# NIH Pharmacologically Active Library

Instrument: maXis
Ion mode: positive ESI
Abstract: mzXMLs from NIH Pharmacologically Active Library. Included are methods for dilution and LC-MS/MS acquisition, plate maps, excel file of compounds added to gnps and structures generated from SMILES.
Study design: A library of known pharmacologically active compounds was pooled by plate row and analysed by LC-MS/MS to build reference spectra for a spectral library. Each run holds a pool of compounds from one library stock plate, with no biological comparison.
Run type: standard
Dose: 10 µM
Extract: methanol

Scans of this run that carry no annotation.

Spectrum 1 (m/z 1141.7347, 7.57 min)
134.1048|11 217.1074|10 330.7021|10 349.1879|10 403.2290|10
420.2507|11 428.2074|11 439.2000|15 457.2883|10 475.3895|10
477.1628|10 479.2681|100 480.2636|43 483.3581|11 483.3875|10
485.3651|10 495.2555|31 496.2658|19 551.3226|20 551.3330|27
552.3267|17 553.3243|10 607.3784|18 608.3900|22 663.4554|24
664.4579|23 685.4353|86 686.4353|59

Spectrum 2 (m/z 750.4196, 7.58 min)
159.1109|7 186.1475|8 233.2504|8 270.1047|10 277.0870|7
288.1548|8 333.0688|8 441.2874|8 490.8545|7 491.1808|8
520.2661|11 523.3851|8 551.3137|7 552.3469|7 631.4129|8
653.2953|13 655.3254|12 685.4332|32 687.4412|9 693.3401|15
694.3543|14 695.3534|8 709.3744|100 710.3790|46 711.3805|54
711.7455|8 712.3774|11 713.3706|13

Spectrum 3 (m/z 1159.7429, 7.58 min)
295.1498|4 401.2093|5 406.3645|4 441.2075|7 442.1910|6
443.3133|6 463.4219|5 493.4507|7 495.2621|5 495.3005|5
495.3721|5 496.3419|5 497.2702|21 498.2811|13 501.2136|4
501.2849|5 502.3639|5 519.2595|5 607.4095|6 652.9686|5
662.4932|4 684.8345|6 685.4313|100 685.5378|4 686.3615|4
686.4406|31 687.4454|15 1154.7169|5

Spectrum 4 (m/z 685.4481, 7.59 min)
685.4363|100

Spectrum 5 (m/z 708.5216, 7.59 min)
137.0387|10 231.1338|10 239.1880|13 264.2849|12 272.1467|13
277.1934|11 327.0786|20 383.1358|44 384.1438|10 439.2024|34
440.2034|32 495.1904|13 495.2645|100 496.2717|37 551.3267|48
552.3281|16 553.3373|17 553.9907|10 583.8867|13 607.3918|44
608.3873|20 647.4351|11 663.4472|37 664.4561|13 687.4709|20
688.4664|11 705.3889|10 705.4932|14

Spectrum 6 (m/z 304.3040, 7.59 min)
68.9755|31 91.0559|65 98.1001|30 107.0952|34 109.1024|25
111.1157|39 129.0619|38 129.9906|32 143.0468|35 149.1180|34
149.1350|38 172.1149|24 184.1059|25 187.1239|25 188.0043|24
210.9061|41 212.2397|37 219.1064|30 228.9393|31 230.1545|35
245.1677|33 246.1764|41 272.2058|27 273.3333|34 275.1362|34
277.1603|24 286.2130|79 302.2495|100

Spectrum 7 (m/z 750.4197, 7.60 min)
159.1412|12 395.3076|12 400.1859|11 419.2562|12 449.1283|13
529.9951|12 545.3442|13 545.3814|12 552.3476|16 583.8963|13
595.8698|12 603.3849|13 629.6393|11 637.2935|12 654.3026|14
658.8517|12 685.4289|52 686.4359|30 688.9928|13 691.9058|12
692.4189|12 693.3450|29 694.3438|18 695.3506|20 709.3745|100
710.3791|52 711.3756|66 712.3845|26

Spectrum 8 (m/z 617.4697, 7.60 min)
140.0726|74 149.1375|76 158.9630|70 178.1144|70 229.1350|83
234.7730|72 268.1753|61 277.2232|85 281.0873|72 282.0826|61
322.9809|94 401.2098|81 446.7231|68 462.1194|80 474.2159|56
497.2761|81 510.1475|57 518.1851|65 519.2731|65 521.2433|56
530.3846|72 531.3699|67 561.7047|57 571.8969|100 578.1633|72
602.0217|56 615.3531|63 615.5012|56

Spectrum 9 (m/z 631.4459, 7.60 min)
103.9833|52 112.0997|63 184.8872|80 207.0250|54 223.0630|52
251.0404|74 267.1269|65 277.0278|57 280.0638|63 287.0009|49
287.0447|74 300.0635|48 302.1702|52 342.0104|51 353.1904|78
362.7587|48 368.7804|68 402.2031|51 481.6956|49 521.3569|51
543.5841|55 551.3424|55 559.2968|69 585.3929|51 588.0396|49
589.1454|65 629.1300|100 629.5844|92

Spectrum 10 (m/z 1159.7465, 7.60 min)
198.9495|9 307.1030|7 381.3418|9 393.7974|8 412.3327|9
437.2750|7 441.2172|11 463.1768|8 494.3271|8 495.1771|7
495.2633|13 497.2780|32 497.3601|8 497.3896|9 498.2892|10
501.4301|8 503.3151|7 503.4268|7 519.2584|7 520.2437|7
598.6422|8 680.1870|9 685.4334|100 686.4413|37 686.5970|8
687.4332|16 688.4391|7 704.4588|8

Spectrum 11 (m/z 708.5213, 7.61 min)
186.1257|19 309.1497|15 327.0772|16 380.2458|16 383.1411|36
384.1462|17 399.8110|15 439.2013|88 440.2113|30 442.2159|16
492.3635|16 495.2630|80 496.2666|46 497.2733|28 513.4741|18
526.4536|15 551.3227|100 552.3282|32 607.3970|40 608.3940|31
609.4099|27 626.9293|15 648.4345|16 663.4482|37 669.4617|22
687.4632|23 706.4188|20 706.5193|21

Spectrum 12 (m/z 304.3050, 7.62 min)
91.0565|49 91.0900|58 120.0777|35 148.0745|10 158.0907|31
185.1008|30 212.2376|100 214.1321|35 275.1225|35 286.2052|39
287.2162|20 302.2480|40

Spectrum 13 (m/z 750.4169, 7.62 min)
158.9753|13 190.0645|10 237.0990|10 242.0433|10 253.8449|11
267.1784|11 328.0687|10 331.1425|10 384.1485|10 387.2011|11
426.6765|11 439.1867|10 520.7154|10 544.0566|12 607.3679|10
649.1646|11 653.3257|11 685.4316|64 693.3483|21 694.3434|25
695.3316|21 696.3577|13 709.3779|100 710.3759|29 710.4710|15
711.3748|63 712.3852|30 713.3766|14

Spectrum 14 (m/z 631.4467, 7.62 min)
147.9099|79 158.9652|74 170.0918|52 193.0671|56 200.8514|54
226.9406|62 265.1944|56 265.7879|52 267.1427|100 268.0021|80
284.7962|61 289.1049|57 307.0850|52 355.0774|56 357.0604|75
379.9626|59 458.1993|90 488.3528|66 497.6551|52 576.7131|62
583.2558|64 585.4353|67 596.6171|67 603.3105|66 621.7573|61
628.4302|59 628.7695|93 629.4160|80

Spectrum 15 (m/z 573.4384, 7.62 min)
98.0585|25 130.9862|29 136.1035|15 140.1124|29 161.1331|20
184.8625|19 184.8923|20 204.8397|17 241.2049|26 271.0671|19
343.2698|14 345.7152|29 364.2570|19 407.2112|14 412.2350|15
415.1780|20 420.2586|15 473.2664|14 477.4060|20 479.1601|21
497.2805|23 498.2902|24 507.3857|16 519.2596|17 542.3495|17
570.4879|13 571.3961|20 573.4347|100

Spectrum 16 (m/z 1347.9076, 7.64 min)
685.4346|100 686.4371|47 687.4402|12

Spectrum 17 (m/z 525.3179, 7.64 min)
147.0785|53 173.1163|45 217.1162|39 221.2236|33 223.0598|52
228.2048|47 229.1554|44 230.1615|71 248.1694|35 253.8800|45
275.1188|100 275.1788|39 276.1194|47 277.1203|58 279.2215|54
284.1754|52 318.1806|34 339.1781|52 359.2755|38 369.2159|37
375.0171|35 453.1312|32 483.3537|36 485.1039|36 522.3658|38
522.3976|56 522.6030|36 523.3729|61

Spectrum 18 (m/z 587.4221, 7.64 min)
64.9146|59 143.0133|73 149.1349|48 182.0269|45 182.9006|57
196.1241|67 277.9293|36 300.1563|45 305.1770|66 464.1535|47
480.4728|34 497.2782|33 500.2740|45 500.3408|39 519.2384|100
520.2420|54 520.2753|88 527.3860|69 541.4187|47 545.4366|34
557.1708|36 571.2634|52 575.1566|34 584.8821|35 585.3808|61
585.4647|95 585.4984|40 585.7054|52

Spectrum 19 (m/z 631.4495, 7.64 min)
94.0792|67 133.0857|59 191.1748|53 218.9972|70 224.8797|62
227.0907|77 252.7270|59 268.0133|74 268.9789|59 281.0503|97
285.0114|58 299.0642|55 349.7907|65 371.0999|74 505.3215|64
529.3899|62 564.3346|70 564.3819|62 585.3683|62 587.3732|61
591.4525|55 593.4716|58 604.8911|59 628.6003|62 628.7551|65
628.9188|80 629.0848|85 629.4190|100

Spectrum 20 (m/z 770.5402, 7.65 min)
76.9981|24 108.0813|100 109.0716|18 135.1209|22 180.9945|20
182.8037|22 194.9996|26 242.8554|21 251.1821|20 301.2054|25
401.7633|21 439.1981|18 441.7560|29 495.2547|26 519.2590|22
520.2845|20 520.8612|20 551.3325|18 562.8415|23 619.1897|18
625.2764|18 685.4308|70 686.4310|22 687.4415|18 705.5045|21
767.2612|19 767.5276|29 768.4415|19

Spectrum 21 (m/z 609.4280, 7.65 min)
142.9942|30 146.0929|25 170.9366|27 171.0693|24 200.9475|24
212.9689|21 217.2013|26 223.0271|24 239.0923|26 240.9517|21
262.0729|34 263.0759|27 286.2021|24 332.1624|24 333.9568|35
352.2668|21 357.1321|21 370.2186|24 434.2749|23 524.3737|29
525.2902|23 549.3389|21 567.4547|21 576.3600|27 577.4308|21
600.3863|26 607.8464|29 609.4223|100

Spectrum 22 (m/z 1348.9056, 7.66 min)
685.4345|100 686.4368|49 687.4406|14 688.4454|6

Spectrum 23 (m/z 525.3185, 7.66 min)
105.0739|44 122.0949|40 143.0133|48 144.9957|49 184.8858|48
201.8683|42 229.1512|100 249.9189|37 273.8038|37 275.1159|50
276.1167|46 281.1004|37 293.1020|51 352.8087|49 371.2380|47
381.3337|40 393.2720|37 426.2536|38 454.9040|39 481.2872|88
481.3371|42 511.2761|44 522.2703|47 522.5974|46 523.2624|48
523.3777|66 523.4076|42 523.5971|39

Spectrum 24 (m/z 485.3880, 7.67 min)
95.0838|69 121.0941|65 140.1502|94 143.0800|73 154.0110|56
158.9579|73 161.1308|75 207.9336|77 216.1671|48 217.1779|85
225.1604|50 246.1887|54 253.2018|62 265.9731|42 277.1634|54
289.1525|100 289.2067|58 311.9173|62 313.2650|58 347.2308|56
402.6899|54 416.9769|69 447.4340|71 455.2776|60 482.2895|56
483.3565|81 483.3851|63 483.4791|60

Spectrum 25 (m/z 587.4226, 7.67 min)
135.1163|43 143.0205|68 216.9286|48 271.9627|44 287.1862|38
296.9650|47 311.2427|50 346.7970|41 403.2372|36 435.9065|47
457.2800|39 497.2916|40 508.3506|31 509.3742|34 519.2593|100
520.2528|60 525.3679|41 530.3154|32 539.5079|31 545.3578|31
547.3629|60 555.8563|42 570.3934|44 583.7901|42 584.2662|50
584.3914|49 585.3611|46 585.4685|50

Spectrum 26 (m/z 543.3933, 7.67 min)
72.0403|76 184.8971|60 193.1696|68 199.1740|80 213.1142|98
224.9394|76 230.9310|92 242.8555|88 247.1734|100 252.8694|96
264.9711|92 267.1169|98 283.2635|100 287.0344|64 355.2391|64
363.7055|62 403.1853|84 418.7996|76 448.9171|92 462.3330|96
471.3809|84 472.7561|88 497.3785|80 501.3832|62 514.4673|70
541.3494|66 541.4341|60 541.8403|100

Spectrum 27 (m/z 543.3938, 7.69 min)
84.9182|10 137.1062|17 147.1172|13 180.0639|13 200.8657|13
217.1925|14 219.1681|11 242.0714|10 254.2100|10 255.9328|12
265.0294|12 269.2257|12 275.0667|15 279.0486|10 283.2602|13
339.7613|12 361.1719|13 368.3943|15 389.9203|13 411.3146|11
427.0840|10 488.2962|10 539.9564|10 540.4428|11 541.0901|10
541.3726|11 541.8358|15 543.3893|100

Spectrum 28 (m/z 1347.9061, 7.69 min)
226.9589|4 685.4340|100 686.4385|50 687.4395|12 688.4485|4

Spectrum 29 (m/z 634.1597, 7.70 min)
119.0637|36 134.0979|49 158.9554|100 158.9754|46 164.2048|51
184.8979|37 197.9988|46 230.0426|47 241.1835|54 262.1794|35
268.0057|47 287.1390|42 298.3199|51 332.8993|61 357.2225|45
359.0757|35 361.0622|52 429.2379|37 445.2727|37 452.3225|47
497.2961|36 558.6942|72 594.4515|60 596.5056|38 631.3851|44
631.4291|45 632.3815|60 632.4539|59

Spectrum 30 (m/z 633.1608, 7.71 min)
148.0674|37 149.0936|39 209.0285|43 215.1428|49 223.0686|37
225.0427|42 225.0768|38 249.1109|37 267.9991|43 268.9860|37
287.0190|83 297.1879|36 297.2497|40 299.0513|39 302.1388|43
315.1630|41 335.2383|50 351.2888|51 357.1548|38 358.0769|40
359.0341|47 441.9233|40 465.0459|46 504.1143|40 579.2976|38
586.5681|49 630.5630|39 631.4374|100

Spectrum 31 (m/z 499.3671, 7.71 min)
90.9760|71 115.9612|55 119.0832|82 123.1144|87 158.9679|73
186.1367|76 187.1428|76 211.1344|44 226.9468|81 228.0546|58
244.9816|53 252.1357|60 284.1922|63 314.8133|50 318.1451|48
321.2839|68 327.1684|71 342.4188|50 363.1793|58 369.1357|55
369.2032|79 369.6750|48 441.2196|66 453.3473|55 495.8457|69
496.3732|68 497.2705|100 497.3600|71

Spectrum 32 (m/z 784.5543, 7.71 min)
106.0636|16 107.0749|13 116.1520|10 117.0267|10 119.0571|13
122.0958|100 123.0959|17 124.0927|11 187.1292|11 277.1501|12
328.2024|12 340.0878|10 406.2924|12 439.2149|24 473.3144|10
494.0081|10 495.2604|16 496.2907|14 503.3281|10 551.3106|15
551.3456|26 552.3330|14 553.3345|10 607.3998|17 614.6517|10
663.4452|12 752.5030|11 782.5414|12

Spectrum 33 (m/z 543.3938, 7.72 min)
111.1156|17 137.0596|21 184.8866|27 314.9687|16 319.1932|14
328.0077|19 331.1802|16 339.2368|14 342.2752|19 357.1736|19
383.2872|14 389.2524|14 404.2690|17 424.2506|29 424.3326|17
428.3353|20 444.4625|13 449.1828|14 469.1797|16 486.3717|16
505.3618|14 540.3458|18 540.4226|20 540.4559|17 540.8560|15
541.3636|18 541.4604|34 543.3928|100

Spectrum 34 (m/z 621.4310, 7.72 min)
108.9506|55 122.0949|49 159.0808|43 199.9387|41 216.9227|45
224.9484|46 242.9516|55 284.2928|54 293.1292|81 311.2804|59
316.1920|41 327.2188|42 346.1116|55 358.3669|46 360.3817|45
399.1113|51 419.2070|55 449.4275|63 485.3714|45 493.3625|49
494.9818|55 547.3581|43 618.4045|48 618.5411|43 619.0759|47
619.4059|100 619.4438|83 619.7297|47

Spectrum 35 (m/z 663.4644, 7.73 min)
147.1177|11 251.0448|19 307.1103|9 308.1207|5 311.2929|5
327.0769|34 328.0794|4 383.1390|73 384.1464|21 385.1400|5
439.2034|99 440.2061|37 441.2130|10 495.2633|100 496.2691|27
497.2746|6 551.3284|43 552.3339|17 553.3203|5 607.3878|8
608.3914|9 661.4551|9

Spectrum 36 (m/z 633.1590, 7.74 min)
51.0184|24 93.0742|30 109.1023|25 123.0865|29 129.9882|25
158.9704|23 177.0904|21 214.1294|36 223.0733|20 224.0627|25
225.0509|40 273.1093|23 286.0136|30 286.9939|28 287.0209|42
302.0592|23 321.2446|25 357.0728|46 368.8451|31 371.1728|29
373.1002|22 487.2587|21 545.6691|23 571.0684|23 629.7635|22
630.3931|25 631.4375|54 633.1574|100

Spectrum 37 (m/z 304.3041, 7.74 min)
91.0554|41 105.0718|31 141.9822|24 150.0868|35 161.0777|29
163.1328|18 181.0802|23 190.1168|32 209.1206|18 212.2370|100
225.1066|26 233.8923|21 242.1271|31 258.1568|47 267.0095|4
286.2290|15 302.2772|24

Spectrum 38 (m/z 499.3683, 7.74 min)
109.1023|61 110.0315|74 150.8583|54 162.8762|57 198.1248|61
211.1314|100 221.1437|69 223.1252|69 229.8011|72 236.1501|61
239.0462|59 244.1132|62 261.1426|56 276.1537|59 303.1152|56
321.2090|69 362.3794|70 369.1968|87 383.1313|67 426.2987|64
428.2899|89 441.2027|66 442.2183|61 447.7539|75 486.3014|85
487.2631|56 496.4885|56 497.2741|62

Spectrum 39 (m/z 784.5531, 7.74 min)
47.9085|14 66.9166|13 68.0398|12 92.8804|15 107.0766|26
117.1322|13 122.0958|100 123.0932|16 124.0855|41 156.9841|10
213.1403|10 383.1267|18 413.7642|12 436.1724|11 439.2141|16
440.2095|10 495.2575|25 551.3290|16 552.3146|11 594.0536|15
601.5378|13 607.3903|23 607.4784|11 608.4255|11 663.4547|18
698.0756|12 705.4728|12 782.5149|16

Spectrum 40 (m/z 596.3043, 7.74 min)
97.8526|27 109.1085|28 122.0931|26 123.1196|25 129.9949|32
137.9955|26 138.1312|29 177.1593|28 239.9795|30 282.0422|30
287.0883|32 301.8068|26 323.0880|25 346.7747|26 399.2663|26
411.1530|29 440.4434|27 441.2201|28 442.2173|38 483.7810|25
497.2796|100 505.3842|26 518.3750|28 522.9345|32 533.3263|30
593.3795|26 593.4552|33 594.3738|28

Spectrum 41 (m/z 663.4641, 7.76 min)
147.1184|7 251.0469|6 327.0751|13 363.1634|6 380.3434|5
383.1417|24 384.1454|9 392.3807|5 439.2006|39 440.2056|10
495.2654|100 496.1883|5 496.2671|23 497.2655|8 498.3176|4
551.3258|28 552.2258|4 552.3338|10 596.2839|8 597.2848|5
598.3110|5 607.3849|11 608.4060|10 661.4525|6 661.4893|5

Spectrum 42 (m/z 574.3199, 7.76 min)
99.0802|24 116.0177|92 123.0645|29 133.9851|25 147.1211|53
158.9657|25 160.0035|30 203.1004|34 242.9871|39 291.1201|67
299.0433|43 305.0737|45 313.0996|24 347.1746|54 361.1414|46
362.1447|37 368.1500|35 375.0883|32 377.2871|27 403.2234|27
417.1943|34 445.1937|68 446.1946|31 527.9396|26 538.2953|24
543.2703|100 544.2664|34 545.2718|31

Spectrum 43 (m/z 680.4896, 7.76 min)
133.0950|9 147.0834|9 220.1888|8 251.0539|9 251.9873|10
344.8873|11 363.1734|13 383.1376|41 439.2049|63 440.1513|9
440.2116|28 441.2020|12 495.2632|100 496.2663|37 551.3277|85
552.3320|46 553.3450|14 569.3584|9 576.4894|11 595.3547|10
607.3854|37 608.3992|12 609.3944|9 640.3568|9 663.4498|21
664.4467|10 677.4818|18 678.4203|12

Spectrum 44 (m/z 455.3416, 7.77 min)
100.9612|27 109.1065|39 137.0876|24 159.1110|22 172.9567|31
184.1140|24 185.1146|21 186.0961|20 204.1370|20 204.9739|19
208.0543|31 208.9797|32 210.0225|19 230.8464|34 236.0157|20
240.9704|26 253.0120|21 255.0930|19 316.3904|24 325.2238|22
337.2823|21 377.2252|22 399.3024|22 409.3392|22 413.0603|22
413.2961|22 452.4115|19 455.3429|100

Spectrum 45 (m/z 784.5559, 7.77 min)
73.0150|15 73.9499|13 108.0882|11 122.0973|100 123.0979|36
124.0725|9 124.0877|23 125.0886|12 158.9630|9 236.9982|13
329.1949|11 352.8126|9 354.1484|12 364.8807|10 369.2621|10
429.2505|9 438.7995|12 439.1831|9 440.1889|10 447.3037|10
471.3163|11 475.9467|12 496.2578|10 553.3442|11 607.3931|17
608.4023|20 690.4719|10 715.4519|10

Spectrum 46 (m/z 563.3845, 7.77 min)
108.0778|95 122.1037|58 131.1596|80 139.0802|63 158.9630|62
164.0009|85 184.8872|65 199.1235|68 203.9096|62 226.8720|63
263.1342|70 265.2434|72 266.0934|73 285.2368|58 304.8400|77
339.1050|75 347.1308|75 348.9205|77 375.0443|73 403.1942|68
467.2677|68 520.2485|58 542.6238|82 545.4742|58 546.2693|68
560.3892|62 560.4410|58 561.3849|100

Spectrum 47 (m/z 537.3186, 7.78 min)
111.1176|27 115.0371|31 119.9622|28 126.0564|26 172.9460|31
208.8903|35 223.0448|27 243.1190|27 251.0498|29 251.8575|26
273.8827|27 275.1193|29 288.1278|30 288.6990|30 293.1052|37
315.8841|27 329.0851|100 330.0828|27 369.7973|26 371.1611|27
389.2012|27 402.0508|36 425.8712|32 441.1912|26 486.1871|30
497.2829|26 519.9257|31 534.3492|26

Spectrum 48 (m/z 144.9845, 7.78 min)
103.9590|44 105.9517|95 116.0426|50 121.9699|100 123.9630|58
131.0637|33 131.9561|24 131.9744|60 132.9617|49 134.0368|11

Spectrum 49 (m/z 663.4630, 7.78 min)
52.9252|9 89.0781|8 147.1195|22 210.0771|10 251.0474|13
257.1344|9 259.3220|11 307.1154|15 327.0776|24 344.2182|9
368.1037|11 383.1411|53 384.1432|12 439.2009|100 440.2076|19
441.2239|12 474.1415|9 477.7106|10 495.2618|79 496.2654|19
534.0617|9 551.0835|11 551.3258|27 552.3273|23 597.3370|10
607.3832|9 607.3962|10 661.4814|32

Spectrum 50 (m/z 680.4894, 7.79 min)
211.8376|23 230.9399|27 242.8460|25 261.7668|23 311.3022|20
321.9190|22 339.0204|22 358.0352|21 383.1320|33 383.1662|44
386.0194|22 399.0395|28 436.8750|22 439.0325|25 439.1906|100
454.8952|21 495.2626|46 536.4331|21 540.6361|26 551.2983|27
551.3666|28 552.3318|21 631.4226|21 656.9109|25 677.4710|24
678.3964|29 678.4374|27 678.9460|23

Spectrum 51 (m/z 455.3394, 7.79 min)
149.1324|34 184.8951|38 190.0152|100 191.0069|26 192.0164|63
193.0174|32 194.9940|27 206.0179|26 207.0047|30 208.0210|48
209.0349|34 222.0413|29 224.0609|32 225.0617|38 227.9252|56
250.1327|28 250.9896|26 343.0376|34 343.1777|32 351.2438|27
352.9804|28 357.0155|46 374.0379|40 380.0261|28 389.0110|50
390.0580|36 392.0285|26 424.2709|33
